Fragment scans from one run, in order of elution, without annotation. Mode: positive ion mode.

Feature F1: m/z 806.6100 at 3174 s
(446.342 100)
(392.276 75)
(415.322 39)
(788.655 29)
(421.340 24)
(665.624 21)
(361.265 17)
(420.323 16)
(422.336 13)
(184.014 11)
(418.327 10)
(386.283 8)
(387.259 5)
(385.355 4)
(447.043 4)
(392.917 3)

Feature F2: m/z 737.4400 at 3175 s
(379.353 100)
(720.417 98)
(381.389 83)
(591.606 71)
(613.611 66)
(380.343 62)
(361.316 41)
(719.649 25)
(183.998 20)
(324.001 17)
(321.980 16)
(362.351 15)
(184.992 10)
(323.084 8)
(294.365 5)
(186.037 5)
(663.597 3)

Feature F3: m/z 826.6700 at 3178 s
(627.576 100)
(184.002 60)
(808.711 42)
(783.586 21)
(685.637 16)
(767.641 9)
(184.977 8)
(641.576 5)
(646.669 5)
(784.533 5)
(186.032 3)

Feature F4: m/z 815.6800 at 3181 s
(184.032 100)
(184.985 25)
(797.747 21)
(630.594 13)
(796.737 5)
(186.006 5)

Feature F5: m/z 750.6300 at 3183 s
(183.999 100)
(364.236 83)
(390.230 49)
(387.270 38)
(184.985 31)
(392.268 26)
(732.562 25)
(361.247 13)
(186.013 11)
(609.534 11)
(359.226 6)
(365.256 5)
(707.509 4)

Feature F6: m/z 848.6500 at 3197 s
(184.027 100)
(707.619 25)
(789.614 17)
(788.683 10)
(663.744 8)
(577.592 5)
(552.481 4)
(747.609 4)
(549.459 4)
(184.897 3)
(790.711 3)

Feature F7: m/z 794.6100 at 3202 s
(184.038 100)
(653.606 79)
(735.596 51)
(406.321 13)
(378.291 7)
(389.284 5)
(776.635 4)
(417.353 4)
(526.375 4)
(185.007 3)
(654.249 3)

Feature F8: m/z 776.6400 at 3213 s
(184.065 100)
(185.040 27)
(652.673 23)
(392.320 17)
(186.069 9)
(385.279 6)
(390.332 4)
(758.647 3)

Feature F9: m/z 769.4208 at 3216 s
(752.420 100)
(628.584 82)
(395.379 66)
(184.018 49)
(709.537 24)
(627.599 16)
(710.566 13)
(751.804 9)
(392.280 6)
(725.532 5)
(185.016 3)
(750.767 3)
(393.268 3)

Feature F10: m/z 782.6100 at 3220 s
(602.640 100)
(620.625 44)
(421.359 32)
(723.529 32)
(420.375 22)
(641.641 19)
(422.339 16)
(390.317 11)
(764.658 11)
(604.660 11)
(184.056 10)
(446.377 7)
(393.346 7)
(362.292 7)
(590.655 6)
(599.560 6)
(361.302 5)
(264.273 4)
(763.655 4)
(363.298 3)
(603.356 3)

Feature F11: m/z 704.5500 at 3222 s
(392.285 100)
(313.272 20)
(686.624 19)
(364.262 17)
(184.032 16)
(392.923 5)
(341.318 5)
(365.276 4)
(563.576 4)

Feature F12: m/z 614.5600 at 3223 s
(597.579 100)
(579.582 90)
(314.269 39)
(340.289 28)
(315.288 26)
(341.293 24)
(596.838 23)
(313.285 22)
(264.227 22)
(339.302 15)
(265.240 14)
(266.249 8)
(596.019 6)
(327.296 5)
(328.231 5)
(558.533 5)
(357.040 5)
(598.733 3)
(358.143 3)

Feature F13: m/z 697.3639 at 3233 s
(323.313 100)
(680.249 89)
(340.002 22)
(641.495 16)
(305.275 15)
(678.785 5)

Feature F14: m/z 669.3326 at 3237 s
(652.313 100)
(295.235 93)
(650.684 86)
(651.651 79)
(340.030 32)
(613.444 23)
(612.572 20)
(277.218 12)
(311.279 12)
(283.254 10)
(383.364 9)
(312.335 6)
(545.644 6)
(384.245 4)
(544.810 3)
(632.751 3)
(284.289 3)

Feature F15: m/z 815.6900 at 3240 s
(184.021 100)
(797.738 24)
(185.009 23)
(630.601 10)
(186.020 7)
(796.799 3)

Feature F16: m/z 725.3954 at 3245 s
(351.346 100)
(708.406 45)
(364.261 42)
(365.263 31)
(333.326 24)
(707.742 21)
(339.989 21)
(362.265 12)
(361.246 10)
(666.551 6)
(681.523 5)
(706.591 4)
(682.578 3)

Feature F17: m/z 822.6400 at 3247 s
(184.009 100)
(681.609 81)
(763.563 47)
(779.578 21)
(637.624 7)
(551.580 5)
(639.545 4)
(764.588 4)
(804.476 4)
(549.460 4)
(523.508 3)
(184.989 3)
(780.675 3)

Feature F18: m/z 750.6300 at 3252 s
(184.020 100)
(364.245 39)
(185.011 29)
(390.259 22)
(387.268 16)
(732.559 13)
(392.271 12)
(626.605 12)
(186.024 10)
(609.560 5)
(361.258 5)
(359.238 3)

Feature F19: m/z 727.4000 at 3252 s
(710.317 100)
(351.356 77)
(353.362 53)
(352.362 39)
(333.360 22)
(339.995 12)
(335.362 12)
(342.018 11)
(334.337 9)
(364.270 8)
(341.047 7)
(668.636 6)
(365.262 5)
(708.675 3)

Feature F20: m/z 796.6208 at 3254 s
(737.575 100)
(184.003 97)
(655.606 61)
(736.599 7)
(613.605 7)
(616.636 6)
(615.610 5)
(184.997 4)
(738.683 4)
(753.538 3)
(614.614 3)

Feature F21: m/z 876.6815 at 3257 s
(183.993 100)
(735.768 16)
(577.538 16)
(603.548 8)
(691.687 8)
(745.644 5)
(859.691 4)

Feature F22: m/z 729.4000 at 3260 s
(353.337 100)
(712.412 94)
(390.243 83)
(391.253 76)
(711.700 73)
(352.319 61)
(392.266 49)
(351.321 32)
(393.271 31)
(335.389 28)
(669.461 24)
(685.519 22)
(340.179 20)
(341.948 19)
(339.267 18)
(710.581 16)
(670.540 16)
(354.318 15)
(334.315 14)
(355.411 13)
(337.274 13)
(338.274 11)
(343.042 11)
(686.670 11)
(333.370 8)
(364.288 7)
(365.293 7)
(631.558 6)

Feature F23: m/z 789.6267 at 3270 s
(184.037 100)
(605.615 76)
(185.022 18)
(649.538 13)
(186.013 7)
(771.759 5)
(747.576 4)
(772.741 4)
(731.540 4)

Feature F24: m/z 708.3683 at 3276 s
(184.007 100)
(567.596 54)
(185.007 36)
(186.094 17)
(690.295 15)
(397.368 10)
(351.292 10)
(398.490 7)
(652.586 6)
(584.631 6)
(691.431 6)
(565.658 6)
(266.270 5)
(566.594 5)
(562.593 4)
(267.296 3)
(309.239 3)
(352.422 3)

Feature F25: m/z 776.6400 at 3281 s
(184.008 100)
(392.289 42)
(184.996 25)
(635.617 25)
(385.266 17)
(652.648 12)
(758.578 9)
(185.994 8)
(390.278 7)
(591.563 5)
(733.552 4)
(387.243 3)

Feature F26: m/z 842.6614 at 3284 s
(184.018 100)
(657.644 20)
(783.600 11)
(505.148 6)
(184.880 5)
(782.747 4)
(825.613 4)

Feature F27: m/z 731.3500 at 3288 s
(392.300 100)
(393.278 83)
(713.622 33)
(339.279 22)
(340.244 21)
(184.015 14)
(364.226 13)
(365.251 11)
(712.665 8)
(368.288 4)
(367.309 4)
(393.972 4)
(633.581 3)

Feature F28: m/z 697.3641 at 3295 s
(323.286 100)
(680.362 75)
(679.505 26)
(340.007 22)
(305.361 16)
(641.598 13)
(311.304 4)
(573.542 3)

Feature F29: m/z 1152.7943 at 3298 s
(1134.886 100)
(648.728 28)
(972.773 13)
(666.621 4)
(990.893 3)

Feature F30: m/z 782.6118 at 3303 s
(392.304 100)
(420.335 84)
(723.542 82)
(391.331 38)
(641.620 35)
(764.628 25)
(363.282 22)
(184.018 19)
(599.545 16)
(602.648 12)
(393.279 7)
(620.647 6)
(421.349 5)
(390.279 4)
(422.376 3)

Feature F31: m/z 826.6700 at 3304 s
(685.653 100)
(627.574 41)
(184.020 37)
(826.678 6)
(684.683 5)
(683.664 4)

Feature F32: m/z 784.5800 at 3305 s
(184.027 100)
(766.703 75)
(643.658 50)
(725.610 48)
(393.309 31)
(392.305 30)
(724.570 28)
(421.350 23)
(622.661 16)
(394.362 14)
(604.660 14)
(420.304 14)
(422.328 13)
(364.286 6)
(599.565 6)
(601.564 5)
(391.311 5)
(185.043 4)
(600.557 4)
(767.562 4)
(365.264 4)
(603.652 4)
(363.239 3)
(765.932 3)

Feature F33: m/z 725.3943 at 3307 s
(351.356 100)
(708.306 58)
(333.348 22)
(340.015 19)

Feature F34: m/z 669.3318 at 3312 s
(613.483 100)
(650.678 63)
(651.663 63)
(652.306 54)
(295.210 52)
(339.972 16)
(612.502 11)
(283.231 9)
(557.408 9)
(311.317 7)
(277.251 5)
(545.456 4)
(544.592 3)
(284.240 3)
(385.230 3)

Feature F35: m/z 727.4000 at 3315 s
(351.356 100)
(710.430 87)
(353.378 69)
(352.332 41)
(709.807 41)
(668.591 24)
(333.411 23)
(340.023 19)
(364.347 16)
(342.083 15)
(365.284 7)
(363.400 6)
(671.769 6)
(629.701 4)
(708.407 4)
(390.390 4)
(341.074 4)
(366.397 4)
(251.270 3)

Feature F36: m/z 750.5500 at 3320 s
(184.073 100)
(185.077 24)
(186.077 11)
(125.000 3)

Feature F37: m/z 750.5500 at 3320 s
(364.247 100)
(184.035 66)
(390.269 62)
(387.285 46)
(392.303 30)
(732.546 29)
(609.573 21)
(185.019 18)
(361.262 14)
(626.629 11)
(359.243 10)
(371.056 9)
(186.007 7)
(372.045 5)
(365.241 5)
(707.513 4)

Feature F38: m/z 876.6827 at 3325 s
(184.004 100)
(735.640 92)
(577.536 57)
(603.598 22)
(691.700 19)
(859.820 10)
(745.693 7)
(817.739 7)
(740.605 6)
(858.836 5)
(794.634 5)
(605.604 4)
(690.756 4)
(575.627 4)
(736.540 3)

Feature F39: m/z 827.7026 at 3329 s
(184.055 100)
(666.698 74)
(810.801 29)
(629.616 17)
(687.670 16)
(185.035 15)
(628.610 5)
(785.659 5)
(769.649 4)
(685.663 3)

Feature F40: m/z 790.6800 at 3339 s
(184.002 100)
(184.979 15)
(605.576 14)
(772.705 5)
(649.532 5)

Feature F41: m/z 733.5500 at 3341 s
(184.040 100)
(592.600 28)
(185.033 17)
(715.530 5)
(393.300 4)

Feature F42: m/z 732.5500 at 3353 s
(184.014 100)
(591.601 29)
(393.302 10)
(394.285 7)
(392.293 6)
(714.589 5)

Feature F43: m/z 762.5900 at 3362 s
(184.014 100)
(184.993 20)
(577.526 19)
(186.022 7)

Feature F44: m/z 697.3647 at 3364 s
(323.293 100)
(680.201 75)
(340.081 23)
(305.352 18)
(641.463 5)
(678.722 5)
(599.592 3)
(311.335 3)
(573.559 3)

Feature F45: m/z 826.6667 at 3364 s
(183.991 100)
(627.534 85)
(685.626 56)
(767.540 8)
(641.656 4)
(768.625 4)
(684.580 4)
(808.666 4)
(504.377 3)

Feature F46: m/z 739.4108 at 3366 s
(365.335 100)
(722.414 38)
(347.347 30)
(339.950 21)
(721.793 8)
(603.573 7)
(265.319 5)
(379.300 3)

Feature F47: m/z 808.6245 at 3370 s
(420.352 100)
(389.334 33)
(749.596 16)
(790.681 15)
(184.037 11)
(667.671 10)
(392.316 8)
(628.678 8)
(417.382 5)
(625.577 3)

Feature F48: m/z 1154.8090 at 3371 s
(668.671 100)
(992.749 24)
(830.788 17)
(650.709 15)

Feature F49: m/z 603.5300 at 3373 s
(265.231 100)
(341.300 39)
(321.267 22)
(319.237 19)
(529.535 18)
(247.213 18)
(585.473 16)
(263.196 14)
(264.258 14)
(339.303 9)
(267.250 8)
(149.073 7)
(547.487 7)
(163.123 7)
(266.188 6)
(135.059 6)
(586.524 5)
(245.167 5)
(165.147 4)
(237.108 4)
(347.327 3)
(313.273 3)
(151.140 3)

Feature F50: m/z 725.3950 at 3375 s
(351.341 100)
(708.410 43)
(333.326 26)
(707.789 23)
(339.973 20)
(364.248 19)
(365.231 17)
(666.598 7)
(361.310 6)
(669.633 5)
(362.268 5)

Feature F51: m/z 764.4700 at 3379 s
(408.403 100)
(184.008 41)
(390.400 38)
(747.414 34)
(407.410 33)
(321.983 19)
(389.418 14)
(640.639 14)
(623.521 13)
(184.995 10)
(746.372 6)
(186.002 5)
(322.979 5)
(579.568 5)
(378.353 4)

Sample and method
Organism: Homo sapiens
Mass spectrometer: LTQ Orbitrap Velos
Preparation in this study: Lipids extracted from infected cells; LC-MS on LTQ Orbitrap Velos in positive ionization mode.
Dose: MOI 5
Method: lipidomics, positive ionization, LTQ Orbitrap Velos
Material: cells
Time: 60 h post-infection
Strain: 2B4
Treatment: icSARS-CoV delta ORF6 mutant infection
Title: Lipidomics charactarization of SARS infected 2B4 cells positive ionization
